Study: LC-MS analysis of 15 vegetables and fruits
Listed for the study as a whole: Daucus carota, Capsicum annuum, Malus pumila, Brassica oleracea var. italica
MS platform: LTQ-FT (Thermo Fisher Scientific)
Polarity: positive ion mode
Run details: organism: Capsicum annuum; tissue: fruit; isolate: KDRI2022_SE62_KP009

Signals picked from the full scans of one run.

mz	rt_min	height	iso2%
469.228	32.70	2.9e4	-
304.187	32.70	1.8e4	-
425.140	32.79	8.3e4	-
439.182	32.79	5.7e4	-
213.074	32.79	5.3e4	-
233.587	32.79	2.6e4	-
447.208	32.79	2.5e4	-
517.266	32.79	1.8e4	-
623.277	32.79	1.3e4	-
294.145	32.87	6.7e4	-
532.150	32.87	4.5e4	-
473.242	32.87	3.5e4	-
367.149	32.87	2.6e4	-
476.259	32.87	1.2e4	-
396.175	32.95	4.2e4	-
334.139	32.95	3.0e4	-
559.308	33.05	1.1e5	-
413.141	33.05	9.1e4	-
263.142	33.05	5.3e4	-
318.165	33.05	4.2e4	-
390.186	33.05	3.7e4	-
332.181	33.13	1.1e5	-
362.192	33.13	4.5e4	-
360.213	33.13	3.4e4	-
859.346	33.13	2.5e4	-
498.179	33.13	1.8e4	-
292.102	33.13	1.3e4	-
786.163	33.23	1.4e5	-
295.165	33.23	1.1e5	-
223.107	33.23	7.3e4	-
393.585	33.23	4.3e4	-
351.140	33.23	4.0e4	-
439.101	33.23	3.4e4	-
348.070	33.23	2.2e4	-
562.335	33.23	1.7e4	-
343.196	33.23	1.6e4	-
278.105	33.32	9.8e4	-
316.187	33.32	2.9e4	-
368.145	33.41	2.6e4	-
267.134	33.51	6.3e4	-
